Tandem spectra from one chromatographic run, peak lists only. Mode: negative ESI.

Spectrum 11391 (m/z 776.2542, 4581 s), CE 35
- below 8%: 293.195, 389.127, 463.510, 473.370, 564.499, 585.760, 700.718, 714.238, 716.859, 717.507, 758.747, 761.336
- 8-33%: 730.940, 732.158, 757.420
- above 33% of base peak: 729.777

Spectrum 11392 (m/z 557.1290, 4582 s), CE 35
- below 8%: 349.161, 452.279, 539.502
- above 33% of base peak: 513.126

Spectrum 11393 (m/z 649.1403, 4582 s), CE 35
- below 8%: 297.363, 319.311, 373.777, 375.287, 403.060, 464.510, 573.350, 590.669, 611.333, 613.810, 614.638
- 8-33%: 430.325, 463.669, 534.223, 604.057, 631.710, 632.405
- above 33% of base peak: 606.240

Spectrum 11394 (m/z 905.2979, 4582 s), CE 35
- 8-33%: 441.235, 555.330, 644.190, 698.975, 759.596, 821.219, 845.315, 891.106
- above 33% of base peak: 389.167, 515.086, 663.595, 711.092, 763.469, 861.048, 875.356, 881.869, 886.478, 887.333

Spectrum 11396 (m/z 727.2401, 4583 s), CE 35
- below 8%: 351.105, 357.128, 663.106
- 8-33%: 327.314, 367.138, 519.351, 532.537, 533.459, 561.534, 643.101, 666.597, 680.552, 682.717, 685.631, 708.814, 709.640
- above 33% of base peak: 501.280, 551.153

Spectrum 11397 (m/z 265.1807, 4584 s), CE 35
- below 8%: 97.012, 149.124, 151.151, 155.123, 183.191, 196.240, 221.248
- 8-33%: 143.136, 203.123
- above 33% of base peak: 167.129, 247.239

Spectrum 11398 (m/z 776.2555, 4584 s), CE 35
- 8-33%: 363.410, 427.336, 481.411, 499.577, 591.476, 696.668, 713.427, 745.797, 757.525, 758.312
- above 33% of base peak: 483.402, 519.311, 547.399, 729.786, 730.785, 744.080, 744.827, 766.722

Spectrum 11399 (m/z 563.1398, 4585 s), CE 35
- below 8%: 443.407, 502.487, 503.356
- 8-33%: 431.280
- above 33% of base peak: 269.126

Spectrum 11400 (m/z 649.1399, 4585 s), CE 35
- below 8%: 398.164, 402.302, 445.195, 460.305, 484.436, 495.750, 523.212, 530.399, 590.455, 599.549, 603.263
- 8-33%: 451.234, 604.966, 621.954, 627.240, 631.380, 632.276
- above 33% of base peak: 606.383

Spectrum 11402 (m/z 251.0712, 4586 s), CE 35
- below 8%: 150.972, 195.075, 215.025
- 8-33%: 149.032, 161.195, 168.990, 174.027, 179.093, 179.928, 181.214, 191.036, 208.160, 222.267
- above 33% of base peak: 207.224, 223.154, 233.000

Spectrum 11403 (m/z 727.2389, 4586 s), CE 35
- below 8%: 252.296, 309.356, 479.219
- 8-33%: 308.379, 353.002, 394.758, 395.367, 515.353, 519.232, 537.315, 642.730, 680.718, 708.598, 709.614, 712.253
- above 33% of base peak: 501.211, 551.291, 683.324

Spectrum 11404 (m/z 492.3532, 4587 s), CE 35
- below 8%: 176.192, 183.098, 184.148, 272.142, 300.352, 342.318, 356.914, 390.862, 448.021, 449.424, 455.396, 472.080, 474.000, 475.153, 477.539
- 8-33%: 446.779, 456.322
- above 33% of base peak: 446.149

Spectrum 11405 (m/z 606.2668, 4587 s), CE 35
- below 8%: 312.155, 328.138, 489.372, 545.087, 560.745, 588.635, 591.968
- 8-33%: 269.037, 270.119, 474.257, 546.323, 564.105
- above 33% of base peak: 346.108

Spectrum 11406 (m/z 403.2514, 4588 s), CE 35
- below 8%: 144.960, 222.996, 269.154, 319.067, 330.986, 338.773, 341.201, 343.095, 351.118, 353.406, 367.332, 389.141
- 8-33%: 233.183, 388.319
- above 33% of base peak: 339.396, 357.150, 385.279

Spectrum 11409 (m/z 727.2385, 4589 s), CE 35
- below 8%: 643.096
- 8-33%: 297.009, 352.226, 353.180, 415.316, 515.173, 519.419, 537.108, 546.928, 590.187, 679.520, 680.197, 681.442, 708.367, 709.409
- above 33% of base peak: 501.365, 551.255, 683.426

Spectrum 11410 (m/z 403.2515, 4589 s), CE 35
- below 8%: 233.244, 315.360, 341.407, 359.299, 360.253, 375.025, 386.022, 389.291
- 8-33%: 145.132, 205.074, 367.326, 388.080
- above 33% of base peak: 339.259, 357.257, 385.215

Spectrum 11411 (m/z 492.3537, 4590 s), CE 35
- below 8%: 264.105, 301.002, 324.845, 448.298, 449.146, 453.945, 457.076, 473.544, 474.426, 475.238
- 8-33%: 456.384
- above 33% of base peak: 255.323, 446.126

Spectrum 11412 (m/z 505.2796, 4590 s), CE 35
- below 8%: 144.931, 285.249, 459.361, 487.007
- above 33% of base peak: 413.371, 431.380

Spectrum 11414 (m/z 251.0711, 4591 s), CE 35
- 8-33%: 105.106, 137.116, 137.968, 139.119, 161.025, 177.101, 179.006, 180.163, 182.963, 221.256, 221.979, 224.060
- above 33% of base peak: 205.220, 207.046, 208.072, 209.264, 223.123, 232.966

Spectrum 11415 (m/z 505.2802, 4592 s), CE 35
- below 8%: 459.136
- 8-33%: 145.014
- above 33% of base peak: 413.326, 431.330

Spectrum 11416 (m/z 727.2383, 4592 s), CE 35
- below 8%: 342.339, 354.120, 458.284
- 8-33%: 371.189, 395.145, 396.356, 489.353, 502.278, 515.159, 519.210, 533.449, 537.349, 552.395, 683.246, 709.310, 710.447
- above 33% of base peak: 501.254, 551.245

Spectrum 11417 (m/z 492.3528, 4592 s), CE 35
- below 8%: 176.076, 300.904, 312.024, 340.265, 342.925, 374.201, 404.298, 434.177, 448.116, 449.398, 451.035, 454.337, 464.047
- 8-33%: 456.304, 474.060
- above 33% of base peak: 255.273, 446.163

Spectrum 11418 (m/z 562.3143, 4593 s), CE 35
- below 8%: 431.293, 502.951
- above 33% of base peak: 269.082, 502.334

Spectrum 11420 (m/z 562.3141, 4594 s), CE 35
- below 8%: 277.268, 431.178, 443.274
- 8-33%: 269.078
- above 33% of base peak: 502.333

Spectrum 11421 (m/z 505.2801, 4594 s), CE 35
- below 8%: 145.000, 285.241
- above 33% of base peak: 413.398, 431.324

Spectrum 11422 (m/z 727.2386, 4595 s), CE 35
- below 8%: 297.351, 351.210, 457.349
- 8-33%: 341.088, 353.194, 355.290, 371.072, 395.225, 502.292, 515.192, 519.240, 533.290, 537.236, 552.294, 683.365, 709.447
- above 33% of base peak: 501.205, 551.229

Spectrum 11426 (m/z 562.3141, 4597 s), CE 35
- 8-33%: 269.037
- above 33% of base peak: 502.296

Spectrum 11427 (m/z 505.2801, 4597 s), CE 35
- below 8%: 145.042
- 8-33%: 414.341
- above 33% of base peak: 413.341, 431.307, 432.428

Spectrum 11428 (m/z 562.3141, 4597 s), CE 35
- below 8%: 432.353, 443.121, 517.159
- 8-33%: 270.239, 431.197, 502.600
- above 33% of base peak: 269.102, 503.357

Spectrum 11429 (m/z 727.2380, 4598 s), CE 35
- 8-33%: 309.229, 353.257, 415.263, 489.125, 502.336, 504.274, 515.313, 519.142, 534.252, 615.893, 667.890, 682.207, 683.422, 692.433
- above 33% of base peak: 501.257, 551.268, 552.224, 710.243

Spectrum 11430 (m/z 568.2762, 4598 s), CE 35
- below 8%: 171.011, 225.174, 303.377, 330.185, 371.333, 400.221, 413.391, 415.939, 442.437, 453.341, 483.830, 508.424, 523.519, 536.449, 550.317
- 8-33%: 522.126, 549.522
- above 33% of base peak: 505.466

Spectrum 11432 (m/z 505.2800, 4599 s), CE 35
- 8-33%: 145.076, 414.351
- above 33% of base peak: 413.362, 431.351, 432.416

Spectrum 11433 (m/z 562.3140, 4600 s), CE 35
- below 8%: 270.176, 311.269, 432.341, 443.111, 545.299
- 8-33%: 431.176, 502.535
- above 33% of base peak: 269.084, 503.368

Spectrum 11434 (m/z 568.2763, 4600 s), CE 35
- below 8%: 198.065, 325.178, 395.345, 453.340, 454.171, 480.290, 482.021, 495.138, 503.035, 508.214, 522.052, 523.628, 540.551, 550.150, 550.781, 551.703
- 8-33%: 532.467
- above 33% of base peak: 505.453

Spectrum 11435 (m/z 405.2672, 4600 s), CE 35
- below 8%: 317.298
- 8-33%: 387.410
- above 33% of base peak: 341.280, 359.293

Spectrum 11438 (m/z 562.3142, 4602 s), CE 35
- below 8%: 270.083, 443.271, 505.283
- 8-33%: 431.287, 502.441
- above 33% of base peak: 269.074, 503.413

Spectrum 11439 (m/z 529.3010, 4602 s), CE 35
- 8-33%: 201.024, 329.199, 343.282, 346.928, 363.134, 393.275, 427.462, 439.299, 443.840, 478.339, 483.858, 484.985, 494.604, 495.504, 511.489
- above 33% of base peak: 207.080, 443.146, 483.014

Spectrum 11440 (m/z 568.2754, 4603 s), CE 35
- below 8%: 329.264, 399.962, 410.291, 480.745, 483.504, 524.504, 532.237, 540.070, 548.234, 550.562
- 8-33%: 521.959
- above 33% of base peak: 505.433

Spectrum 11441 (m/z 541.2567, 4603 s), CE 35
- below 8%: 413.185, 443.354, 510.070
- 8-33%: 247.298, 259.053, 338.807, 351.022, 447.238, 464.260, 481.297, 487.594, 503.080, 521.524
- above 33% of base peak: 435.154, 469.328, 495.296, 497.121, 505.498

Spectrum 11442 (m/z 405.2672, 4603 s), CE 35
- 8-33%: 341.368, 387.378
- above 33% of base peak: 359.245

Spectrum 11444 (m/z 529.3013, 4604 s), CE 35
- below 8%: 181.157, 216.144, 393.159, 455.207
- 8-33%: 217.077, 293.793, 343.200, 433.424, 441.286, 443.509, 449.752, 467.752, 482.721, 483.685, 485.476, 493.749
- above 33% of base peak: 207.034, 511.302

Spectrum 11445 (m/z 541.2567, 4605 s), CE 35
- below 8%: 293.257, 368.059, 419.196, 425.951, 456.711, 473.562, 509.342, 513.340
- 8-33%: 343.408, 422.721, 479.742, 497.409, 498.490, 503.556, 523.558, 524.930
- above 33% of base peak: 495.310, 505.519

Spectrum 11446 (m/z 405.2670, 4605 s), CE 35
- below 8%: 361.223
- 8-33%: 387.201
- above 33% of base peak: 359.334

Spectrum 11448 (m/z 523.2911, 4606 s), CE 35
- below 8%: 318.909, 390.391, 438.898, 477.296, 479.113, 480.175, 485.415
- 8-33%: 504.883
- above 33% of base peak: 505.511

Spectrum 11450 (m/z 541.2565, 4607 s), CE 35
- below 8%: 331.152, 392.376
- 8-33%: 279.225, 367.137, 383.330, 445.179, 456.930, 467.539, 468.243, 478.378, 479.457, 481.704, 495.394, 497.465, 504.778, 515.208, 523.479
- above 33% of base peak: 505.471

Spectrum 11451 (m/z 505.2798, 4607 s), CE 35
- below 8%: 144.966, 145.999, 286.267, 488.581
- 8-33%: 413.307, 415.346, 431.321
- above 33% of base peak: 414.295, 432.336, 433.330

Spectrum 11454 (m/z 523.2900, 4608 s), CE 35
- below 8%: 295.168, 377.427, 422.692, 477.282, 507.898
- above 33% of base peak: 505.412

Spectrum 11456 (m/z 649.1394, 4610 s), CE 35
- below 8%: 342.246, 472.537, 476.304, 517.682, 519.425, 528.136, 559.929, 601.899, 603.039, 631.372, 644.469
- above 33% of base peak: 605.291

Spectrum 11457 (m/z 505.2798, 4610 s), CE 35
- below 8%: 145.006, 146.003
- 8-33%: 415.364, 431.512, 433.358
- above 33% of base peak: 414.399, 432.387

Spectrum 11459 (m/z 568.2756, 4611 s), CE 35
- below 8%: 245.061, 252.890, 260.808, 317.356, 399.476, 418.318, 495.508, 505.233, 511.677, 524.136, 552.063
- 8-33%: 482.972, 497.709, 507.200, 550.944
- above 33% of base peak: 506.446, 523.454, 525.491

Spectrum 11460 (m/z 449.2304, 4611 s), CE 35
- below 8%: 226.013, 295.203, 365.240, 381.428, 384.965, 386.153, 404.145, 409.379, 412.282, 413.411, 417.052, 431.013, 431.663
- 8-33%: 171.121, 403.269, 405.240
- above 33% of base peak: 152.975

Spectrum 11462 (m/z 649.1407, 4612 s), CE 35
- below 8%: 281.348, 335.044, 447.265, 573.109, 602.583, 617.508, 630.531
- 8-33%: 631.521
- above 33% of base peak: 605.216

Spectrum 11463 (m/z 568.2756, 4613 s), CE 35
- below 8%: 171.167, 243.197, 248.973, 255.216, 314.366, 390.979, 437.362, 465.259, 481.321, 505.222, 521.559, 525.316, 537.227, 540.970, 561.172
- 8-33%: 523.307, 551.375
- above 33% of base peak: 506.419

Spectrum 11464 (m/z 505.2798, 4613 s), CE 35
- below 8%: 145.014, 146.058, 285.280
- 8-33%: 413.341, 415.384, 433.361
- above 33% of base peak: 414.321, 432.363

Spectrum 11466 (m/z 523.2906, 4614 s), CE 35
- below 8%: 269.109, 277.208, 479.191
- above 33% of base peak: 505.357

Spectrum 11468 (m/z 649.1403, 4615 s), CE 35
- below 8%: 373.080, 397.036, 421.324, 482.219, 503.258, 507.051, 552.149, 572.888, 574.663, 613.237, 630.243, 631.250
- 8-33%: 603.409
- above 33% of base peak: 605.292

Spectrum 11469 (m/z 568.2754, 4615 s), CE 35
- below 8%: 230.074, 281.227, 335.202, 407.451, 439.502, 443.508, 495.153, 514.297, 523.197, 533.236
- 8-33%: 505.778, 551.270
- above 33% of base peak: 506.482

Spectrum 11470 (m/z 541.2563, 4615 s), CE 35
- below 8%: 340.869, 367.371, 471.366, 502.230, 524.356
- 8-33%: 291.362, 388.326, 411.672, 413.475, 421.463, 445.377, 497.142, 501.157, 511.406, 523.245
- above 33% of base peak: 499.097, 505.220, 525.434

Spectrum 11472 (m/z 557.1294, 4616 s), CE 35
- below 8%: 312.134, 388.773, 407.452, 489.016, 494.226, 509.045, 510.775, 539.647
- 8-33%: 471.206
- above 33% of base peak: 513.238

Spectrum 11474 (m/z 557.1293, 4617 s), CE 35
- below 8%: 441.051, 471.341, 483.042
- above 33% of base peak: 513.287

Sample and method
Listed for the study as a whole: Petroselinum crispum, blank sample
MS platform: LTQ-FT (Thermo Fisher Scientific)
Run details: treatment: cultivation shelf grown, 34S labeled; organism: Petroselinum crispum; cultivar: Paramount; tissue: shoot
Title: LC-MS analysis of parsley
